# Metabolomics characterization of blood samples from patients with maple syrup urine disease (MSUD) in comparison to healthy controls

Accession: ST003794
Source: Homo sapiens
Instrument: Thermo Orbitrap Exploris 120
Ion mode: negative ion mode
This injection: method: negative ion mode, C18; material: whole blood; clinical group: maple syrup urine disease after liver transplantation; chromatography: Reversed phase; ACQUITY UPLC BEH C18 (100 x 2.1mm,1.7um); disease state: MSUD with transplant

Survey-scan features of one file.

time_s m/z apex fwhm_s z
125 397.0782 2.7e5 3 -
125 449.1504 1.1e5 2 -
125 159.9425 1.0e5 21 -
125 487.1576 9.1e4 3 -
125 218.8760 7.7e4 8 -
125 144.8664 7.6e4 9 -
125 497.3484 6.3e4 2 -
125 494.2890 6.8e5 4 1
125 244.8972 5.2e5 15 -
125 217.8782 5.0e5 12 -
125 190.8593 4.3e5 10 -
125 245.8948 4.2e5 11 -
125 463.1661 2.5e5 2 1
125 401.3022 2.2e5 2 1
125 542.2890 1.8e5 5 1
125 219.8753 1.7e5 11 -
125 596.3573 1.6e5 5 1
125 171.8853 1.5e5 11 -
125 217.0347 1.5e5 9 -
125 327.1636 1.5e5 4 -
125 350.1255 1.4e5 2 -
125 365.0731 1.2e5 2 -
125 232.0467 1.1e5 4 -
125 276.0538 1.1e5 5 -
125 395.1531 9.5e4 7 -
125 197.1547 9.2e4 5 -
125 198.9043 8.1e4 12 -
125 231.0504 7.3e4 12 -
125 237.9747 7.1e4 8 -
125 219.0273 2.3e5 25 -
125 382.1306 2.2e5 3 -
125 295.1587 1.7e5 2 -
125 363.2349 1.4e5 5 -
125 677.1621 1.1e5 3 1
125 409.2960 1.1e5 6 -
125 431.3166 1.0e5 3 -
125 162.9138 1.0e5 18 -
125 327.2542 9.2e4 7 -
125 146.8634 6.0e4 4 -
126 516.2733 5.1e5 8 1
126 192.8563 2.3e5 11 -
126 185.1547 1.5e5 5 -
126 343.9949 1.2e5 12 -
126 346.2469 6.0e4 5 -
126 449.2547 4.0e5 2 1
126 145.0268 8.7e4 8 -
126 850.5602 8.7e4 12 1
126 608.2065 7.7e4 4 -
126 191.0711 6.7e4 5 -
126 375.2368 6.3e4 3 -
126 218.0310 2.9e5 25 -
126 309.1531 2.1e5 6 -
126 285.2436 2.1e5 4 -
126 118.0365 8.6e4 32 -
127 233.1547 2.2e5 4 -
127 281.2122 1.8e5 6 -
127 243.1965 4.3e5 3 -
127 384.2611 9.4e4 5 -
127 479.2842 9.4e4 2 -
127 343.1751 6.4e4 2 -
127 222.9556 5.9e4 11 -
127 161.9136 5.4e5 6 -
127 375.2745 1.0e5 15 -
127 365.2697 3.7e5 3 1
127 262.0381 1.2e5 22 -
127 479.3379 1.2e5 11 -
127 339.1847 1.1e5 2 -
127 407.2806 8.4e4 12 -
127 122.0234 7.6e4 2 -
128 277.1845 3.5e5 6 -
128 112.9856 2.1e5 30 -
128 476.2784 1.6e5 9 -
128 250.1448 1.4e5 3 -
128 261.0418 7.8e4 17 -
128 763.5880 5.9e4 2 -
128 216.8803 2.5e5 9 -
128 385.2575 1.8e5 5 -
128 622.2220 1.7e5 3 1
128 691.1778 1.4e5 3 1
128 582.3779 1.0e5 4 -
128 163.8403 9.6e4 9 -
128 165.0383 9.2e4 30 -
128 307.2279 8.2e4 7 -
128 613.0325 7.4e4 4 -
128 369.1274 7.2e4 3 -
128 299.1598 6.4e4 4 -
128 737.4959 5.8e4 6 -
128 411.0940 5.5e5 3 1
128 221.1547 3.1e5 2 -
128 544.3049 2.9e5 6 1
128 481.3537 1.9e5 7 1
128 343.2277 1.6e5 7 -
128 858.5219 1.3e5 13 -
128 487.1307 1.0e5 5 -
128 409.1458 8.9e4 5 -
128 165.8373 8.1e4 9 -
128 611.0368 7.8e4 3 -
128 465.1021 6.9e4 3 -
128 112.0517 6.6e4 3 -
128 525.3259 6.5e4 2 -
128 189.8614 6.0e4 5 -
128 478.2941 7.0e5 5 1
128 396.1462 4.1e5 4 1
128 393.1718 3.4e5 5 1
128 323.1686 2.5e5 6 -
128 480.3098 1.8e5 5 1
128 379.1561 1.8e5 7 -
128 461.3272 1.7e5 16 -
128 501.1733 1.6e5 4 -
128 681.3977 1.2e5 3 1
128 183.0123 1.2e5 3 -
128 77.7925 9.7e4 5 -
128 263.0345 7.6e4 28 -
128 74.3111 7.0e4 5 -
128 417.1933 6.9e4 4 -
128 377.2309 6.8e4 4 -
128 414.1822 6.5e4 4 -
128 242.1762 6.4e4 7 -
128 479.1545 6.3e4 2 -
128 419.2443 6.3e4 2 -
128 553.2662 5.9e4 2 -
129 279.1637 4.5e5 4 1
129 347.2591 3.7e5 6 -
129 340.2538 2.5e5 4 1
129 160.9389 8.7e4 8 -
129 645.3267 8.5e4 2 -
129 432.2174 7.8e4 2 -
129 173.0455 7.5e4 8 -
129 710.4765 7.1e4 11 -
129 82.0285 6.7e4 4 -
129 593.4788 6.4e4 2 -
129 374.1643 6.4e4 3 -
129 78.9189 7.7e5 3 -
129 345.2434 2.6e5 7 -
129 400.2559 1.7e5 5 -
129 397.1687 1.7e5 5 -
129 308.2233 1.1e5 3 -
129 399.2743 8.3e4 12 -
129 747.5658 7.5e4 14 -
129 432.1931 7.0e4 1 -
129 323.2593 7.1e5 4 1
129 762.5847 2.0e5 10 -
129 87.0087 1.0e5 8 -
129 904.5556 8.0e4 5 -
129 365.2315 6.9e4 4 -
129 275.1687 6.4e4 2 -
129 165.0408 4.1e5 3 -
129 421.2267 2.9e5 3 1
129 401.2524 2.3e5 5 -
129 119.0329 1.7e5 29 -
129 457.3537 1.4e5 2 -
129 355.2662 1.1e5 6 -
129 595.4945 7.0e4 3 -
129 367.2661 6.2e4 2 -
129 643.4435 6.2e4 5 -
129 248.5817 6.0e4 2 -
129 597.5293 5.9e4 1 -
130 857.5185 2.3e5 16 -
130 386.2769 1.3e5 3 -
130 883.5343 1.3e5 15 -
130 435.3115 1.3e5 7 -
130 679.0632 1.1e5 2 -
130 261.9846 9.7e4 118 -
130 617.0628 7.7e4 5 -
130 333.2202 7.7e4 6 -
130 700.5286 7.1e4 9 -
130 376.2259 7.0e4 5 -
130 211.1703 6.4e4 3 -
130 343.2661 7.6e5 3 1
130 387.2732 2.4e5 3 1
130 498.2628 2.2e5 3 1
130 235.1704 1.9e5 4 -
130 342.2696 1.8e5 3 -
130 291.2002 1.7e5 6 -
130 399.1845 1.0e5 3 -
130 568.9819 8.4e4 3 -
130 619.2890 4.3e5 3 1
130 321.2437 4.2e5 5 -
130 255.1966 2.2e5 4 -
130 311.2592 1.9e5 8 -
130 480.2792 1.1e5 2 -
130 355.1951 1.1e5 5 -
130 629.0032 1.0e5 3 -
130 804.6124 7.6e4 13 -
130 284.2313 7.4e4 10 -
130 402.2559 6.8e4 4 -
130 278.1877 6.2e4 5 -
131 357.2647 2.9e5 6 1
131 668.4565 1.9e5 9 1
131 544.2684 1.6e5 3 -
131 411.3116 1.3e5 5 -
131 249.1860 8.7e4 3 -
131 157.0870 7.9e4 14 -
131 329.2699 6.7e4 5 -
131 600.3308 6.5e4 4 -
131 337.1844 1.7e5 5 -
131 257.2123 1.6e5 5 -
131 515.1890 1.2e5 3 -
131 764.5144 1.2e5 14 -
131 348.2625 9.8e4 5 -
